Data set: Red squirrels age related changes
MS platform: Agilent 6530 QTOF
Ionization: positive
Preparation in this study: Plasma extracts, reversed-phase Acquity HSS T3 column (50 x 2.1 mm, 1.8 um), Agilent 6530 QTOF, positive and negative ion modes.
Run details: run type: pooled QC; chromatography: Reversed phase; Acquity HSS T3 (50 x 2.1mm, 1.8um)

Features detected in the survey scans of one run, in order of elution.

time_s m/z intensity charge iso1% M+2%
33 764.837 3.8e3 - - -
33 356.909 3.7e3 - - -
33 628.859 3.3e3 - - -
33 259.064 2.4e3 - - -
33 804.844 1.1e4 - - -
33 940.818 8.0e3 - - -
33 327.052 7.4e3 - - -
33 668.868 6.3e3 - - -
33 313.036 4.8e3 - - -
33 310.912 4.7e3 - - -
33 531.013 3.8e3 - - -
33 832.822 3.1e3 - - -
33 516.997 2.6e3 - - -
33 599.001 2.6e3 - - -
33 245.048 2.5e3 - - -
33 737.354 2.5e3 - - -
34 446.889 1.3e4 - - -
34 378.901 1.2e4 - - -
34 736.855 1.0e4 - - -
34 582.862 7.0e3 - - -
34 514.875 6.6e3 - - -
34 174.938 6.5e3 - - -
34 106.950 6.4e3 - - -
34 718.840 5.1e3 - - -
34 771.352 3.6e3 - - -
34 568.895 2.5e3 - - -
34 422.884 8.1e3 - - -
35 410.857 1.4e4 - - -
35 412.856 9.9e3 - - -
35 177.061 6.9e3 - - -
35 234.895 6.4e3 - - -
35 344.867 6.2e3 - - -
35 470.813 5.7e3 - - -
35 148.935 5.7e3 - - -
35 402.825 8.7e3 - - -
35 274.882 6.1e3 - - -
35 586.728 5.3e3 - - -
35 200.041 5.2e3 - - -
35 460.784 5.1e3 - - -
35 332.840 4.9e3 - - -
35 276.878 3.8e3 - - -
35 462.781 2.3e3 - - -
36 197.100 1.0e4 - - -
36 392.795 7.7e3 - - -
36 390.799 6.4e3 - - -
36 450.753 5.7e3 - - -
36 334.838 4.9e3 - - -
36 518.741 4.7e3 - - -
36 576.700 4.1e3 - - -
36 394.793 3.7e3 - - -
36 189.158 3.4e3 - - -
36 520.739 2.9e3 - - -
36 266.850 9.2e3 - - -
36 442.723 5.1e3 - - -
36 322.811 4.4e3 - - -
36 384.764 4.1e3 - - -
36 380.768 4.0e3 - - -
36 210.887 3.2e3 - - -
36 268.846 2.8e3 - - -
37 780.444 5.0e3 - - -
37 784.436 4.7e3 - - -
37 846.587 4.6e3 - - -
37 844.591 4.2e3 - - -
37 670.706 3.8e3 - - -
37 904.542 3.1e3 - - -
37 786.634 2.8e3 - - -
37 848.588 2.5e3 - - -
38 273.100 1.0e4 - - -
38 220.044 8.8e3 - - -
38 83.003 7.9e3 - - -
38 261.993 4.4e3 - - -
38 301.152 3.0e3 - - -
38 206.048 2.9e3 - - -
38 192.012 2.5e3 - - -
39 241.080 9.3e3 - - -
39 114.046 6.9e3 - - -
39 168.042 4.7e3 - - -
39 316.090 4.4e3 - - -
39 175.037 4.2e3 - - -
39 59.056 3.2e3 - - -
39 163.039 2.9e3 - - -
39 145.028 5.4e3 - - -
39 85.010 3.6e3 - - -
40 150.055 1.0e4 - - -
40 320.208 1.0e4 - - -
40 90.036 1.0e4 - - -
40 129.045 7.1e3 - - -
40 176.020 4.8e3 - - -
40 127.021 4.0e3 - - -
40 172.036 3.7e3 - - -
40 133.059 1.1e4 - - -
40 325.093 4.0e3 - - -
40 233.163 3.8e3 - - -
40 370.053 2.4e3 - - -
41 594.183 7.7e3 - - -
41 277.095 3.6e3 - - -
41 689.203 3.2e3 - - -
41 481.151 3.1e3 - - -
41 458.170 2.9e3 - - -
41 397.114 2.3e3 - - -
41 371.061 2.5e3 - - -
42 82.941 4.1e3 - - -
42 280.089 3.4e3 - - -
42 384.116 2.5e3 - - -
42 198.856 2.4e3 - - -
43 151.138 5.9e3 - - -
43 191.030 5.2e3 - - -
43 76.036 3.2e3 - - -
43 212.971 2.8e3 - - -
43 132.982 1.1e4 - - -
43 254.102 7.3e3 - - -
44 193.150 1.4e4 - - -
44 119.013 1.1e4 - - -
44 219.025 5.9e3 - - -
44 76.071 4.8e3 - - -
44 95.007 4.3e3 - - -
44 178.117 3.7e3 - - -
44 65.003 3.3e3 - - -
44 73.026 3.1e3 - - -
44 258.978 9.3e3 - - -
44 439.041 7.5e3 1 18 -
44 316.937 4.2e3 - - -
44 231.136 3.0e3 - - -
45 175.111 9.2e3 - - -
45 472.987 8.9e3 - - -
45 665.014 8.7e3 1 23 -
45 258.108 7.4e3 - - -
45 175.019 7.1e3 - - -
45 139.003 6.9e3 - - -
45 176.101 6.9e3 - - -
45 417.056 6.0e3 - - -
45 686.997 5.6e3 1 26 -
45 643.031 5.6e3 - - -
45 147.026 5.4e3 - - -
45 235.162 5.3e3 - - -
45 901.004 4.5e3 - - -
45 310.111 3.5e3 - - -
45 708.979 3.2e3 - - -
45 879.019 3.1e3 1 27 -
45 373.015 2.8e3 - - -
45 114.064 2.7e3 - - -
45 494.970 2.7e3 - - -
45 90.054 2.7e3 - - -
45 230.988 8.0e3 - - -
45 157.011 5.9e3 - - -
45 252.970 4.9e3 - - -
45 120.063 4.8e3 - - -
45 407.040 3.5e3 1 28 -
45 570.958 2.6e3 - - -
45 111.006 2.4e3 - - -
46 156.074 3.9e3 - - -
46 315.076 3.2e3 - - -
46 334.964 2.5e3 - - -
46 356.948 2.9e3 - - -
47 315.080 3.0e3 - - -
47 157.042 3.9e3 - - -
48 236.150 2.7e3 - - -
48 148.982 2.4e3 - - -
49 293.097 7.1e3 1 17 -
49 254.114 3.9e3 - - -
49 125.986 3.0e3 - - -
50 160.131 1.1e4 1 12 -
51 287.123 2.5e3 - - -
51 149.098 2.5e3 - - -
51 219.023 4.4e3 - - -
51 308.104 4.2e3 - - -
51 164.921 3.3e3 - - -
51 170.039 2.9e3 - - -
52 286.121 1.4e4 1 15 8
52 146.043 2.5e3 - - -
52 176.106 2.4e3 - - -
53 142.940 5.0e3 - - -
53 155.040 3.6e3 - - -
53 63.044 2.8e3 - - -
53 175.004 1.0e4 - - -
53 254.118 9.9e3 - - -
54 55.055 1.2e4 - - -
54 219.097 7.3e3 1 14 -
54 174.039 3.7e3 - - -
54 113.030 2.9e3 - - -
54 217.069 6.6e3 - - -
54 473.345 2.6e3 1 25 -
55 190.994 3.8e3 - - -
56 84.044 1.0e4 - - -
56 189.123 5.6e3 - - -
56 186.107 3.3e3 - - -
56 139.050 1.4e4 - - -
56 267.061 6.2e3 - - -
56 245.077 4.1e3 - - -
56 74.024 3.6e3 - - -
57 296.069 2.5e3 - - -
58 233.983 6.7e3 - - -
58 160.030 4.0e3 - - -
58 266.123 6.4e3 - - -
58 158.117 5.5e3 - - -
58 142.086 4.1e3 - - -
58 173.044 3.1e3 - - -
59 204.062 1.5e4 - - -
59 205.032 1.1e4 - - -
59 172.041 7.7e3 - - -
59 166.060 7.4e3 - - -
59 123.045 4.8e3 - - -
60 305.208 1.1e4 1 18 -
60 91.040 5.0e3 - - -
60 56.050 4.5e3 - - -
60 102.055 4.2e3 - - -
60 110.013 3.9e3 - - -
60 185.986 3.0e3 - - -
60 262.129 3.0e3 - - -
60 286.097 7.1e3 1 13 -
60 231.097 6.4e3 - - -
60 124.041 3.6e3 - - -
60 170.032 2.5e3 - - -
61 95.011 5.6e3 - - -
61 119.018 9.0e3 1 6 -
61 143.032 5.9e3 - - -
61 168.098 3.1e3 - - -
61 73.029 2.8e3 - - -
62 236.999 8.7e3 - - -
62 280.139 4.9e3 - - -
62 161.008 4.1e3 - - -
62 65.006 3.5e3 - - -
62 233.009 3.1e3 - - -
62 230.989 3.9e3 - - -
62 307.030 3.2e3 - - -
62 335.980 2.7e3 - - -
63 175.022 1.4e4 - - -
63 128.107 8.5e3 - - -
63 210.061 6.6e3 - - -
63 230.992 4.3e3 - - -
63 351.048 3.7e3 1 16 -
63 111.008 3.6e3 - - -
63 429.026 3.5e3 - - -
63 409.020 3.3e3 1 19 -
63 407.041 2.8e3 1 20 -
63 139.004 1.2e4 - - -
63 147.031 9.9e3 - - -
63 116.105 5.3e3 - - -
63 193.034 3.6e3 - - -
63 212.008 3.1e3 - - -
63 58.066 3.0e3 - - -
63 437.974 3.0e3 - - -
63 287.980 2.8e3 - - -
63 438.981 2.3e3 - - -
64 130.119 6.8e3 - - -
65 132.076 5.6e3 - - -
66 156.073 3.0e3 - - -
67 273.084 5.3e3 1 19 -
67 175.006 7.9e3 - - -
67 197.986 3.8e3 - - -
68 404.176 1.0e4 1 28 11
68 143.034 6.9e3 - - -
68 202.109 2.6e3 - - -
70 561.398 4.1e3 1 35 -
70 473.346 4.0e3 1 32 -
70 649.448 2.9e3 1 40 -
71 172.041 9.3e3 - - -
71 427.110 6.8e3 - - -
71 139.051 1.4e4 - - -
71 166.064 6.0e3 - - -
71 101.025 3.1e3 - - -
73 84.046 6.1e3 - - -
73 561.397 4.3e3 - - -
73 517.373 4.0e3 1 27 -
73 605.423 3.4e3 - - -
73 429.319 3.4e3 1 21 -
73 551.358 3.3e3 1 38 -
73 595.383 3.2e3 - - -
73 507.329 2.9e3 - - -
73 639.408 2.6e3 - - -
74 152.033 1.4e4 - - -
74 147.114 3.4e3 - - -
75 148.097 6.2e3 - - -
75 143.034 5.9e3 - - -
75 290.135 4.4e3 - - -
76 202.180 6.0e3 1 22 -
76 276.095 5.7e3 - - -
76 172.980 3.4e3 - - -
76 114.057 2.7e3 - - -
78 88.040 5.8e3 - - -
78 167.076 5.2e3 1 14 -
78 125.021 9.3e3 - - -
78 197.985 5.5e3 - - -
78 204.129 5.0e3 - - -
78 145.096 4.3e3 - - -
78 147.003 3.6e3 - - -
79 229.155 1.3e4 - - -
79 140.067 4.2e3 - - -
80 119.049 4.7e3 - - -
80 472.143 2.4e3 1 31 -
81 123.044 9.3e3 - - -
81 450.162 6.7e3 1 27 -
81 147.072 6.6e3 - - -
81 258.111 2.4e3 - - -
82 575.126 4.2e3 1 30 -
82 188.127 3.9e3 - - -
82 221.093 2.6e3 - - -
83 113.035 9.4e3 - - -
83 267.061 4.6e3 - - -
83 245.077 4.5e3 - - -
83 172.977 4.4e3 - - -
84 276.102 4.6e3 - - -
84 613.159 3.4e3 1 32 18
84 308.077 3.0e3 - - -
85 160.129 2.4e3 - - -
86 149.019 2.3e3 - - -
87 233.062 2.7e3 - - -
88 127.037 6.9e3 - - -
88 200.001 2.7e3 - - -
88 408.148 2.6e3 - - -
89 69.070 7.0e3 1 8 -
89 144.101 6.1e3 - - -
89 473.345 2.9e3 - - -
89 241.154 2.6e3 - - -
89 429.319 2.4e3 - - -
90 147.076 5.6e3 - - -
90 517.372 2.6e3 1 42 -
90 247.049 2.6e3 - - -
92 233.062 2.8e3 - - -
92 189.007 2.6e3 - - -
92 307.045 1.2e4 - - -
93 432.235 2.6e3 - - -
97 340.197 6.5e3 - - -
97 136.040 2.5e3 - - -
98 278.124 3.7e3 - - -
98 164.074 2.7e3 - - -
98 432.156 2.3e3 - - -
100 189.075 2.4e3 - - -
102 215.025 2.4e3 - - -
103 222.083 4.0e3 - - -
103 130.073 3.7e3 - - -
103 105.529 2.8e3 - - -
103 183.065 2.3e3 - - -
104 605.424 2.5e3 - - -
104 194.117 3.0e3 - - -
105 203.073 3.3e3 - - -
105 296.198 7.3e3 1 16 -
105 142.965 2.5e3 - - -
108 186.112 1.1e4 1 11 -
108 177.102 1.4e4 - - -
109 231.084 1.1e4 1 13 -
109 293.244 4.9e3 - - -
109 499.166 3.3e3 - - -
110 136.044 5.0e3 - - -
110 203.079 4.2e3 - - -
110 175.048 1.1e4 - - -
110 221.092 6.7e3 - - -
111 154.057 9.3e3 - - -
111 115.039 2.9e3 - - -
111 443.130 5.2e3 1 23 -
112 152.057 1.2e4 - - -
112 353.041 2.7e3 1 16 -
113 307.045 2.5e3 - - -
113 294.155 9.7e3 1 16 -
113 276.144 3.0e3 - - -
114 211.086 3.7e3 - - -
117 97.969 3.7e3 - - -
119 147.075 2.4e3 - - -
120 203.054 3.8e3 - - -
121 202.050 2.9e3 - - -
121 110.009 2.5e3 - - -
121 262.165 1.1e4 1 13 -
121 61.040 2.6e3 - - -
123 212.092 3.6e3 - - -
124 174.112 4.6e3 - - -
127 189.105 2.9e3 - - -
128 189.108 3.1e3 - - -
128 139.039 3.3e3 - - -
129 252.124 3.0e3 - - -
130 182.985 5.4e3 - - -
131 271.093 2.8e3 - - -
133 144.065 1.5e4 - - -
133 166.049 3.5e3 - - -
134 136.074 3.7e3 - - -
134 94.065 3.3e3 - - -
134 374.138 3.0e3 - - -
134 163.086 2.4e3 - - -
135 158.154 9.6e3 1 15 -
137 141.052 2.9e3 - - -
137 101.060 5.3e3 - - -
138 322.122 6.6e3 1 26 8
138 169.061 2.4e3 - - -
139 153.065 5.5e3 - - -
140 151.096 4.1e3 1 15 -
140 367.151 3.7e3 - - -
142 142.965 3.4e3 - - -
143 320.207 2.8e3 - - -
144 130.007 2.3e3 - - -
144 247.129 3.4e3 - - -
146 279.101 4.2e3 1 19 -
146 126.974 3.3e3 - - -
146 127.072 2.3e3 - - -
147 84.960 5.5e3 - - -
147 158.003 4.7e3 - - -
147 693.473 3.8e3 1 38 -
147 649.449 3.6e3 1 39 -
147 605.423 3.4e3 1 37 -
147 639.405 2.8e3 1 31 -
147 737.501 2.8e3 1 47 -
147 595.381 2.7e3 1 34 -
